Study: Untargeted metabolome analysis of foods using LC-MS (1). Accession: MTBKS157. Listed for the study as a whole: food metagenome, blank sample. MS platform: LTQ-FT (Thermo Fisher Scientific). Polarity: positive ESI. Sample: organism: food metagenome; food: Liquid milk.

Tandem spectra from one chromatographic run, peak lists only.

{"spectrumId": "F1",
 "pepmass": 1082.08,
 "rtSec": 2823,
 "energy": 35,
 "data": [[1011.433, 1000], [981.090, 417], [665.058, 375], [1034.330, 364], [853.647, 317], [974.224, 254], [842.173, 174], [849.334, 174], [719.716, 149], [387.936, 137], [650.476, 137], [914.428, 112]]}

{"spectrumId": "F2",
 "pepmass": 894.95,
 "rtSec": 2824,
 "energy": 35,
 "data": [[875.696, 1000], [770.816, 497], [828.197, 452], [769.553, 286], [869.449, 276], [775.834, 247], [862.202, 235], [853.358, 196], [624.639, 189], [861.245, 175], [742.211, 158], [672.506, 141], [753.987, 129], [701.473, 127], [791.518, 125], [879.004, 121], [777.935, 120], [850.256, 115], [776.794, 114], [881.370, 110], [802.812, 90], [740.729, 88], [557.035, 86], [759.529, 84], [879.649, 82], [342.126, 81], [732.132, 81], [878.004, 77], [486.400, 76], [786.528, 75], [829.286, 74], [730.513, 69], [487.945, 67], [843.759, 66], [559.728, 65], [713.553, 64]]}

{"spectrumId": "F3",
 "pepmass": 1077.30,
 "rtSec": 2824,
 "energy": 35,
 "data": [[1048.808, 1000], [1054.792, 698], [1058.343, 594], [1064.848, 492], [1063.948, 457], [724.519, 453], [1059.918, 362], [962.754, 360], [435.212, 336], [654.432, 335], [847.954, 280], [1059.297, 255], [1020.825, 243], [1002.563, 233], [433.690, 232], [759.167, 221], [816.763, 196], [599.600, 188], [1049.639, 175], [1032.417, 175], [752.232, 173], [1046.118, 173], [785.376, 165], [905.513, 162], [1034.191, 150], [832.976, 148], [851.000, 142], [1033.532, 142], [1053.496, 132], [844.995, 129], [425.456, 126], [934.831, 124], [1018.035, 114], [1050.333, 110], [497.788, 110], [963.703, 110]]}

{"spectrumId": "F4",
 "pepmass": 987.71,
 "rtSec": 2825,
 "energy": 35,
 "data": [[967.007, 1000], [826.376, 388], [971.437, 280], [938.118, 219], [965.926, 168], [942.621, 153], [726.428, 134], [923.823, 129], [871.189, 119], [969.535, 110], [954.623, 105], [748.249, 104], [792.642, 88], [967.923, 87], [742.789, 85], [886.344, 83], [721.523, 78], [916.721, 72], [932.616, 67], [898.884, 62], [949.178, 56], [818.691, 54], [973.683, 53], [677.118, 50], [625.631, 50], [887.039, 49], [725.342, 40], [965.059, 39], [757.318, 38], [772.504, 30], [458.320, 29], [961.657, 28], [809.021, 28], [643.560, 24], [808.207, 22], [865.357, 22]]}

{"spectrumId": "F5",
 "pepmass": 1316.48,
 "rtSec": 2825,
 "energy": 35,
 "data": [[667.647, 1000], [1299.660, 983], [1237.936, 974], [1041.606, 714], [1218.707, 616], [1298.122, 611], [1043.626, 540], [1105.805, 505], [472.869, 460], [1154.877, 415], [1186.887, 414], [820.440, 393], [904.789, 369], [1281.969, 350], [1302.159, 229], [1203.654, 213], [736.585, 183], [674.818, 181], [1213.766, 161], [1288.888, 127], [660.783, 126], [734.399, 126]]}

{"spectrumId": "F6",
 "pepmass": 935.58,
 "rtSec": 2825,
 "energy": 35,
 "data": [[775.474, 1000], [874.256, 658], [754.589, 617], [730.828, 600], [885.172, 589], [856.476, 504], [786.584, 424], [829.765, 415], [799.280, 351], [806.872, 337], [891.177, 327], [778.830, 321], [897.366, 315], [707.312, 306], [836.395, 300], [784.979, 294], [744.482, 288], [820.097, 288], [810.387, 276], [579.307, 239], [787.292, 228], [877.920, 220], [748.893, 206], [411.119, 197], [740.307, 183], [759.611, 183], [904.040, 179], [916.341, 176], [612.812, 167], [917.935, 162], [902.621, 162], [700.521, 153], [625.413, 147], [624.230, 140], [783.471, 138], [757.032, 134]]}

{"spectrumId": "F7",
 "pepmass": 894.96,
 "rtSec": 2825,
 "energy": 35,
 "data": [[877.951, 1000], [690.280, 649], [867.311, 557], [826.104, 501], [368.653, 354], [691.990, 353], [797.748, 346], [885.684, 336], [884.312, 332], [838.370, 307], [769.748, 244], [780.470, 240], [474.208, 222], [555.482, 209], [778.712, 207], [695.750, 183], [712.263, 170], [530.257, 161], [520.423, 153], [422.442, 137], [736.749, 136], [847.960, 128], [818.616, 123], [764.366, 121], [659.500, 115], [878.604, 114], [497.502, 112], [379.278, 110], [771.578, 103], [868.668, 87], [753.467, 84], [674.409, 81], [495.359, 76], [502.462, 75], [696.691, 68], [624.313, 64]]}

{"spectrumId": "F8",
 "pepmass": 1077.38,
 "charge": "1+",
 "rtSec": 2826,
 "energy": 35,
 "data": [[1059.699, 1000], [744.449, 954], [1048.623, 806], [1006.688, 725], [921.870, 615], [963.643, 607], [1018.467, 573], [1058.505, 552], [897.901, 507], [1063.755, 444], [1033.005, 444], [916.282, 428], [841.274, 415], [895.402, 373], [440.253, 364], [1038.514, 360], [1041.316, 326], [1049.971, 315], [884.493, 314], [707.524, 298], [555.676, 297], [724.213, 286], [893.397, 281], [735.464, 275], [523.773, 267], [1055.214, 255], [1000.904, 252], [962.517, 232], [678.085, 219], [1061.609, 194], [760.692, 188], [1054.563, 182], [974.558, 180], [980.855, 169], [595.144, 166], [723.103, 164]]}

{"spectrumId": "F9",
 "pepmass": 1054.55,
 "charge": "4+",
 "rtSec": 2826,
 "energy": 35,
 "data": [[1987.989, 1000], [1968.572, 981], [1982.197, 866], [1997.576, 773], [1958.420, 661], [1985.265, 604], [1989.014, 549], [1977.813, 293], [1883.648, 225], [1892.998, 177], [1917.710, 170], [1994.043, 165], [1921.217, 163], [1021.101, 160], [1983.934, 156], [1874.027, 138], [1133.447, 131], [1144.399, 129], [1920.046, 122], [1824.294, 116], [1964.921, 113], [1991.100, 103], [816.113, 101], [1978.528, 96], [1254.786, 90], [1798.585, 89], [1887.028, 88], [1989.958, 87], [1805.470, 83], [1134.458, 82], [1965.830, 80], [1893.756, 79], [1941.445, 75], [932.565, 70], [1834.150, 69], [1086.499, 68]]}

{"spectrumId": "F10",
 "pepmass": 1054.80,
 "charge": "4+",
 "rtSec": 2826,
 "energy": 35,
 "data": [[1995.081, 1000], [1977.744, 821], [1360.187, 724], [1347.571, 511], [907.003, 446], [761.686, 374], [1109.244, 272], [1990.230, 201], [1964.947, 182], [1989.237, 178], [1925.532, 175], [1201.918, 161], [1874.427, 151], [1000.201, 146], [1225.776, 146], [1971.836, 139], [1496.971, 138], [1168.221, 136], [1160.510, 131], [749.575, 114], [1311.834, 112], [1360.909, 112], [1587.019, 111], [901.308, 101], [907.790, 100], [1942.279, 97], [1747.580, 96], [1930.730, 95], [1221.545, 86], [1967.029, 83], [1007.406, 81], [1968.183, 78], [1914.344, 76], [1986.583, 76], [1202.743, 73], [802.655, 72]]}

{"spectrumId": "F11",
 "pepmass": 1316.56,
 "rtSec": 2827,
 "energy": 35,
 "data": [[1057.110, 1000], [1074.168, 864], [1262.392, 731], [1102.876, 715], [1152.045, 681], [748.800, 608], [1298.073, 489], [1130.406, 471], [1096.112, 422], [904.542, 413], [662.506, 383], [527.110, 365], [563.680, 329], [1100.756, 271], [1004.001, 243], [564.603, 232], [1089.205, 222], [1258.018, 213], [1008.053, 212], [989.517, 205], [1299.846, 203], [793.872, 171], [1199.470, 124], [1056.349, 124], [1205.214, 95], [719.310, 88], [1101.814, 86]]}

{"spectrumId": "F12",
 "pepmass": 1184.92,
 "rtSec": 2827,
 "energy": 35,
 "data": [[1125.048, 1000], [1166.756, 538], [578.753, 366], [1005.677, 335], [1167.550, 326], [1162.693, 293], [1171.156, 287], [1013.132, 267], [1095.678, 246], [1020.677, 184], [1087.769, 149], [682.385, 145], [1132.428, 128], [1157.860, 118], [785.590, 103], [1009.982, 82], [768.885, 78], [1019.652, 68], [334.987, 65], [1163.961, 61], [716.380, 58]]}

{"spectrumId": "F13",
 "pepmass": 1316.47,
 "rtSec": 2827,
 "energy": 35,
 "data": [[1297.948, 1000], [1281.983, 388], [1267.700, 346], [1242.907, 317], [1290.612, 287], [1294.599, 263], [1151.734, 239], [1218.183, 138], [1286.226, 129], [1260.183, 124], [1202.440, 117], [1298.883, 116], [1299.975, 104], [1206.159, 101], [731.012, 98], [1060.841, 94], [1243.759, 90], [1225.103, 86], [1188.796, 86], [510.329, 83], [1083.434, 79], [1291.754, 78], [1094.885, 75], [1084.492, 65], [1093.292, 64], [1296.500, 64], [1043.270, 59], [927.710, 57], [1089.626, 50], [1072.972, 50], [1160.055, 49], [1300.658, 46], [579.928, 44], [1087.430, 44], [622.327, 43], [1301.887, 42]]}

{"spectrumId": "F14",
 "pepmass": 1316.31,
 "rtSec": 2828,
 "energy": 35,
 "data": [[1298.868, 1000], [1170.352, 389], [1266.378, 379], [1006.815, 372], [962.628, 335], [1194.704, 226], [1230.607, 226], [973.585, 192], [1265.679, 192], [719.286, 159], [1297.820, 148], [859.528, 146], [651.566, 119], [975.685, 115], [1285.930, 112], [832.626, 96], [1274.958, 82], [1283.941, 74], [1253.545, 72], [1162.393, 60], [771.558, 58], [1229.400, 50], [505.698, 26]]}

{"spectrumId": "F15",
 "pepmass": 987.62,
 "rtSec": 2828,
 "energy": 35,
 "data": [[969.771, 1000], [962.426, 932], [872.794, 865], [959.575, 851], [864.558, 782], [497.440, 491], [657.378, 483], [527.358, 459], [769.638, 453], [838.576, 451], [943.710, 384], [896.522, 378], [869.873, 308], [534.607, 303], [955.463, 264], [916.649, 243], [740.745, 240], [484.515, 220], [900.683, 213], [855.307, 182]]}

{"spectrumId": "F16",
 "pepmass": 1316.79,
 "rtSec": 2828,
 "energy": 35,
 "data": [[1281.941, 1000], [1296.161, 598], [1083.050, 516], [1240.899, 396], [1298.111, 307], [1083.660, 302], [1178.011, 278], [1243.499, 273], [1044.969, 271], [1294.618, 264], [1187.348, 240], [1057.154, 204], [1092.856, 173], [742.368, 171], [677.280, 121], [1291.757, 109], [731.575, 107], [1096.633, 104], [1282.791, 99], [976.697, 97], [868.424, 93], [1036.406, 85], [949.848, 78], [1231.704, 71], [1247.089, 69], [1176.756, 51], [824.504, 49], [678.382, 49], [1272.834, 45], [1296.974, 36], [1046.638, 34], [478.105, 31], [898.558, 31], [851.379, 29], [1264.544, 24]]}

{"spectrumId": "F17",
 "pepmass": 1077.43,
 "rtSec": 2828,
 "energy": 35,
 "data": [[1054.530, 1000], [1061.359, 862], [1059.843, 844], [1047.303, 794], [963.640, 669], [1013.197, 568], [1048.671, 492], [1051.967, 483], [927.522, 466], [1059.170, 465], [1049.866, 380], [1056.472, 375], [978.222, 292], [1055.251, 269], [776.280, 268], [1058.023, 262], [894.713, 248], [1033.691, 232], [1007.769, 229], [1031.536, 227], [1032.923, 214], [991.667, 208], [1063.496, 208], [1068.059, 200], [974.682, 192], [887.567, 176], [774.721, 169], [687.599, 163], [959.979, 160], [977.603, 159], [1022.576, 146], [859.022, 140], [793.371, 139], [549.219, 138], [741.573, 123], [801.311, 121]]}

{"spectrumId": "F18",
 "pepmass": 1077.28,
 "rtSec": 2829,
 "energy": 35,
 "data": [[1059.012, 1000], [1048.865, 956], [532.895, 462], [990.306, 437], [979.684, 396], [972.601, 321], [1011.890, 305], [719.533, 281], [1013.536, 246], [610.677, 232], [947.596, 225], [692.476, 212], [427.447, 208], [986.650, 198], [612.428, 179], [898.286, 174], [988.817, 173], [996.995, 166], [758.690, 160], [974.388, 157], [900.643, 157], [1059.768, 151], [913.985, 151], [635.078, 144], [616.607, 128], [735.046, 126], [961.886, 123], [927.174, 122], [685.667, 120], [652.173, 115], [963.713, 107], [410.505, 105], [1031.440, 104], [1040.335, 103], [1056.224, 101], [1026.213, 98]]}

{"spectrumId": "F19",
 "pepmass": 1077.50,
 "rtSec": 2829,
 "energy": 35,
 "data": [[983.423, 1000], [836.269, 872], [1059.646, 583], [742.525, 514], [803.528, 438], [948.567, 416], [691.324, 414], [1049.901, 400], [1067.613, 392], [637.409, 362], [1048.998, 360], [831.712, 349], [869.377, 317], [448.119, 301], [911.621, 285], [697.335, 274], [1007.816, 266], [972.969, 254], [724.354, 205], [912.679, 162], [461.215, 157], [655.211, 153], [667.216, 153], [1021.060, 149], [796.362, 113], [947.919, 86]]}

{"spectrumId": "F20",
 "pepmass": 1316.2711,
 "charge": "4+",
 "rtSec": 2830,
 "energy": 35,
 "data": [[1968.448, 1000], [1965.492, 410], [1975.190, 385], [1945.284, 350], [1980.366, 345], [1961.103, 339], [1989.235, 302], [1957.528, 184], [1991.745, 177], [1995.262, 120], [1979.393, 103], [1813.515, 84], [1978.784, 81], [1833.533, 78], [1354.292, 72], [1954.535, 72], [1929.846, 70], [1963.638, 64], [1916.190, 51], [1988.356, 51], [1734.311, 49], [1990.061, 46], [1972.797, 45], [1526.680, 45], [1902.465, 41], [1993.363, 40], [1475.980, 36], [1483.560, 35], [646.752, 34], [1858.714, 33], [1938.444, 33], [1782.353, 33], [1974.266, 32], [1913.857, 31], [1998.262, 29], [1839.633, 28]]}

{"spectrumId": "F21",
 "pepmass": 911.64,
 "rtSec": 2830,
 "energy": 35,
 "data": [[872.854, 1000], [868.622, 888], [894.606, 858], [732.190, 823], [893.500, 728], [834.571, 682], [832.259, 530], [642.635, 514], [559.202, 469], [387.110, 414], [764.888, 375], [878.191, 370], [839.529, 367], [731.284, 360], [897.983, 360], [902.806, 352], [773.424, 326], [524.408, 319], [395.979, 307], [883.221, 301], [840.772, 298], [623.539, 275], [383.461, 275], [569.381, 235], [431.387, 224], [422.462, 190], [851.688, 185], [425.463, 181], [765.682, 179], [845.596, 176], [678.991, 171], [781.605, 156], [771.679, 148], [846.815, 148], [850.633, 135], [677.160, 131]]}

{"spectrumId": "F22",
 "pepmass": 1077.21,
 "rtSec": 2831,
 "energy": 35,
 "data": [[1059.800, 1000], [941.490, 907], [1048.333, 506], [1003.299, 425], [715.878, 365], [678.392, 295], [1049.035, 292], [523.407, 269], [833.387, 242], [1058.690, 182], [740.368, 180], [1050.033, 178], [891.745, 175], [924.222, 142], [989.475, 132], [769.363, 121], [662.667, 106], [928.639, 106], [1046.291, 79], [948.644, 66], [991.419, 53], [535.791, 53]]}

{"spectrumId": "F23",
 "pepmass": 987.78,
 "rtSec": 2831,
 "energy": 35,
 "data": [[970.583, 1000], [870.306, 943], [929.325, 917], [959.441, 812], [932.529, 667], [625.686, 501], [863.542, 450], [742.622, 412], [957.650, 354], [884.975, 348], [967.767, 346], [969.132, 301], [732.278, 245], [782.899, 228], [326.178, 203], [676.912, 202], [786.167, 188], [856.918, 174], [730.858, 167], [977.388, 154], [900.618, 138], [703.115, 134], [744.616, 130], [579.880, 121], [943.424, 98], [811.481, 95], [889.594, 91], [942.489, 83], [574.151, 81], [949.626, 70], [637.220, 69], [872.844, 54], [549.404, 54], [830.696, 54], [879.301, 50], [313.081, 47]]}

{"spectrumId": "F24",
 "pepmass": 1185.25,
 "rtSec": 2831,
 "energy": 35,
 "data": [[1164.766, 1000], [1083.360, 522], [1155.674, 398], [791.894, 384], [1141.627, 343], [991.385, 298], [1167.470, 231], [599.401, 218], [1075.857, 203], [359.191, 197], [953.145, 164], [963.115, 157], [840.513, 141], [572.442, 129], [1036.628, 121], [962.207, 119], [714.550, 118], [1140.715, 115], [931.330, 113], [739.638, 107], [515.167, 96], [924.141, 94], [477.304, 87], [1094.812, 80], [1089.734, 77], [1149.360, 76], [497.322, 66], [1056.704, 62], [1166.155, 55], [730.667, 52], [446.356, 43], [1110.115, 43], [1156.559, 43], [394.894, 40], [674.692, 32]]}

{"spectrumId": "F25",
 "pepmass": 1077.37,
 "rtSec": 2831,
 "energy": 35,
 "data": [[1049.031, 1000], [887.501, 470], [1041.565, 442], [927.555, 401], [1035.047, 317], [730.932, 283], [1010.537, 272], [829.058, 265], [671.722, 255], [1012.813, 254], [941.509, 214], [559.318, 202], [898.619, 189], [947.326, 167], [995.599, 145], [782.172, 135], [960.443, 135], [822.405, 122], [776.587, 104], [1038.651, 100], [537.523, 94], [1058.513, 85], [1062.776, 80], [296.865, 77], [476.901, 76], [1033.634, 68], [964.546, 67], [939.542, 65], [1060.100, 62], [1037.635, 59], [567.391, 54], [759.415, 53], [903.462, 47]]}

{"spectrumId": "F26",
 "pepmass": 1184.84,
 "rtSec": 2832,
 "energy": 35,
 "data": [[1152.675, 1000], [1167.779, 917], [1151.920, 729], [948.261, 456], [1009.237, 449], [1123.177, 407], [1156.400, 401], [1013.833, 356], [930.837, 346], [1149.920, 326], [1141.630, 315], [612.827, 280], [894.840, 278], [973.737, 248], [1115.551, 243], [794.589, 241], [984.596, 193], [907.572, 186], [600.362, 183], [827.796, 182], [801.540, 180], [942.385, 180], [927.414, 167], [911.493, 151], [1148.809, 148], [842.302, 147], [557.977, 139], [1099.303, 134], [1139.171, 129], [1117.461, 126], [610.561, 118], [928.747, 117], [966.807, 117], [962.746, 108], [691.535, 105], [764.454, 102]]}

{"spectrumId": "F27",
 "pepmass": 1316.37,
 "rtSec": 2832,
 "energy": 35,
 "data": [[819.625, 1000], [1100.596, 957], [1271.115, 869], [763.713, 779], [774.858, 596], [1165.621, 540], [788.426, 415], [759.716, 365]]}

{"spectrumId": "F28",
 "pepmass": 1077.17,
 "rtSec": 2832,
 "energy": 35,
 "data": [[1049.065, 1000], [986.743, 848], [985.763, 600], [1063.498, 551], [1059.149, 405], [685.647, 328], [865.422, 326], [765.784, 320], [1049.917, 309], [668.314, 295], [990.781, 259], [1054.742, 205], [729.010, 193], [1040.774, 191], [672.329, 185], [661.403, 182], [831.365, 176], [975.728, 169], [596.585, 154], [787.769, 148], [556.531, 145], [839.911, 140], [362.118, 127], [895.501, 117], [848.740, 112], [1031.777, 94], [841.980, 91], [862.809, 91], [1060.902, 80], [1041.608, 74], [492.094, 71], [737.291, 63], [934.603, 57], [1059.935, 52], [871.299, 52]]}

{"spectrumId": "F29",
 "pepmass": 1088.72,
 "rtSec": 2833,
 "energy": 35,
 "data": [[1002.213, 1000], [1070.054, 660], [1061.399, 518], [1055.823, 415], [1013.041, 365], [869.862, 318], [1039.629, 248], [751.635, 198], [408.121, 183], [1069.062, 161], [674.689, 148], [809.539, 148], [759.805, 146], [861.808, 140], [826.294, 133], [476.260, 128], [975.155, 119], [1044.857, 113], [675.600, 101], [892.524, 99], [820.014, 94], [298.932, 56], [898.889, 46], [847.488, 36]]}

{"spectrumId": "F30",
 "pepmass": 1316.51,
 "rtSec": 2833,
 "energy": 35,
 "data": [[1083.711, 1000], [1298.074, 974], [1221.398, 680], [1214.325, 469], [1301.741, 390], [1132.285, 319], [731.149, 292], [1094.605, 281], [1300.015, 272], [1264.982, 271], [1072.048, 263], [1285.613, 256], [1070.120, 249], [1202.930, 239], [1158.764, 224], [1123.346, 222], [1262.380, 214], [608.364, 189], [1225.835, 186], [859.982, 185], [1139.600, 181], [720.490, 161], [1164.743, 160], [1101.424, 156], [1252.094, 156], [1151.987, 155], [1290.704, 148], [1061.628, 145], [793.635, 144], [1205.298, 143], [1281.636, 143], [1230.779, 141], [702.374, 140], [771.449, 140], [905.586, 132], [1211.290, 129]]}

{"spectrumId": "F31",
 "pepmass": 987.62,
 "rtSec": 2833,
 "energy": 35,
 "data": [[908.861, 1000], [887.710, 896], [911.782, 871], [822.752, 689], [603.437, 495], [933.068, 397], [593.458, 380], [970.824, 373], [672.496, 347], [741.666, 324], [951.567, 222], [747.351, 214], [787.425, 198], [934.685, 198], [923.682, 157], [933.979, 157], [512.540, 156], [678.293, 148], [644.370, 104], [620.772, 103], [947.134, 99], [819.785, 91], [342.415, 83], [845.231, 83], [775.614, 75]]}

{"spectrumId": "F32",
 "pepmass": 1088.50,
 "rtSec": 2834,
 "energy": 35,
 "data": [[1070.524, 1000], [1071.532, 979], [1074.168, 548], [756.564, 442], [974.704, 405], [1013.322, 395], [1023.232, 389], [1049.595, 359], [544.415, 327], [906.254, 326], [896.510, 325], [908.838, 269], [821.237, 257], [891.532, 241], [879.464, 235], [1007.134, 234], [765.235, 221], [1052.281, 220], [883.594, 181], [499.270, 176], [761.814, 157], [1064.103, 150], [561.140, 113], [847.089, 111], [995.766, 111], [982.468, 107], [723.744, 68], [1045.356, 62], [1069.196, 62], [770.583, 56], [410.453, 49]]}

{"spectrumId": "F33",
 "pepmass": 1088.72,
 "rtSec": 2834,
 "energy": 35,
 "data": [[1020.773, 1000], [464.420, 780], [1071.025, 518], [959.248, 412], [571.894, 300], [1060.461, 287], [811.659, 262], [870.769, 262], [810.128, 257], [1070.320, 223], [389.280, 203], [619.565, 198], [740.944, 142], [680.492, 132], [523.470, 117], [730.248, 112], [702.522, 92]]}

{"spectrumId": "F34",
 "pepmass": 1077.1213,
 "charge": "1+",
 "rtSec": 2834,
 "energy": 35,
 "data": [[1048.710, 1000], [1049.562, 986], [1007.579, 499], [1009.232, 492], [1034.581, 491], [892.588, 481], [984.707, 471], [1043.941, 431], [977.763, 414], [1059.600, 363], [921.975, 337], [945.658, 316], [591.643, 315], [991.764, 296], [1060.760, 281], [1058.647, 275], [963.627, 248], [1015.820, 239], [1019.457, 229], [621.851, 220], [710.526, 220], [736.421, 215], [577.713, 205], [877.907, 198], [913.819, 196], [1055.589, 193], [1033.825, 182], [1062.171, 169], [1022.062, 164], [387.061, 152], [781.671, 141], [937.129, 139], [1052.740, 133], [848.386, 130], [513.100, 122], [626.529, 121]]}

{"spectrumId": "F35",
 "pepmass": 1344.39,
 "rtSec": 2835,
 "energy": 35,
 "data": [[1315.904, 1000], [1325.981, 182], [1278.472, 158], [1120.612, 154], [1235.156, 121], [1299.602, 120], [1316.992, 101], [884.172, 87], [1204.304, 81], [1218.311, 80], [1230.998, 75], [898.462, 72], [1294.032, 68], [1136.694, 67], [1323.246, 66], [719.625, 64], [1098.365, 56], [1281.539, 50], [1068.525, 46], [487.837, 46], [1184.655, 41], [1304.953, 41], [934.295, 41], [1309.327, 40], [1096.773, 38], [1035.725, 37], [1060.629, 35], [1050.810, 34], [1230.207, 33], [1224.656, 33], [791.869, 33], [1197.930, 30], [1307.166, 27], [1232.771, 27], [1004.865, 26], [1239.749, 25]]}

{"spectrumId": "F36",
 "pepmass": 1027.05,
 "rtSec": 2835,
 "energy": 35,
 "data": [[917.441, 1000], [941.756, 836], [906.284, 828], [916.405, 707], [996.238, 659], [1007.639, 625], [983.282, 450], [998.771, 407], [991.651, 403], [958.796, 400], [929.447, 369], [960.787, 300], [636.440, 275], [963.096, 241], [1006.995, 230], [829.440, 228], [848.167, 193], [1009.138, 192], [909.668, 185], [911.664, 182], [844.796, 163], [787.473, 161], [977.791, 161], [921.293, 147], [811.452, 133], [972.067, 116], [978.851, 108], [366.002, 106], [1008.461, 98], [771.882, 93], [951.243, 77], [709.022, 70], [588.303, 70]]}

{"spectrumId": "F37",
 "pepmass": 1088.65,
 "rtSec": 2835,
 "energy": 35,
 "data": [[1017.429, 1000], [1057.435, 845], [963.396, 814], [770.602, 678], [693.557, 599], [1021.864, 492], [1013.129, 488], [816.349, 424], [743.584, 392], [1000.481, 356], [997.474, 327], [1039.670, 270], [821.435, 250], [982.573, 239], [1070.572, 222], [958.403, 186], [758.674, 172], [876.858, 165], [924.670, 155], [401.068, 150], [1001.613, 144], [907.312, 136], [1032.783, 101], [904.193, 86], [1024.580, 72]]}

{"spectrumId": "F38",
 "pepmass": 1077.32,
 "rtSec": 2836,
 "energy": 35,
 "data": [[1048.707, 1000], [1059.692, 520], [887.194, 470], [467.333, 413], [1045.449, 389], [1022.126, 382], [1053.193, 373], [1013.722, 344], [812.798, 341], [905.440, 292], [1058.668, 289], [933.643, 287], [792.052, 286], [456.336, 235], [1028.821, 235], [1054.834, 220], [937.913, 217], [953.739, 203], [322.321, 195], [695.545, 194], [1049.542, 188], [928.717, 184], [590.456, 177], [998.387, 176], [847.923, 170], [710.262, 146], [1060.529, 140], [712.989, 129], [363.345, 122], [903.363, 119], [822.940, 115], [977.861, 108], [472.489, 106], [959.981, 104], [1020.820, 100], [869.837, 97]]}

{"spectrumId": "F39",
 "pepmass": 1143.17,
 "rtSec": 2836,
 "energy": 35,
 "data": [[1108.286, 1000], [1083.500, 560], [884.226, 556], [1119.727, 554], [985.755, 486], [427.654, 425], [1088.128, 375], [1090.326, 365], [549.416, 308], [1073.791, 300], [630.522, 292], [715.568, 287], [1021.667, 263], [622.287, 214], [1124.374, 201], [1020.564, 185], [709.183, 146], [1065.267, 106], [1125.740, 106], [1022.677, 79], [1023.548, 75], [1075.681, 72], [583.457, 69], [670.449, 63]]}

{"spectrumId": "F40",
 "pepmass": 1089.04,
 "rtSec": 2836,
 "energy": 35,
 "data": [[1070.589, 1000], [1068.416, 432], [1067.631, 361], [1021.475, 336], [1038.964, 321], [1011.392, 281], [925.710, 255], [1065.703, 236], [965.319, 192], [908.696, 169], [873.913, 149], [329.979, 134], [714.430, 117], [1071.201, 114], [500.107, 110], [1013.776, 110], [584.278, 98], [739.511, 92], [452.685, 91], [1035.575, 81], [946.383, 78], [979.616, 69], [844.871, 59], [830.413, 51], [941.306, 50], [1060.424, 43], [628.598, 39], [288.358, 35]]}
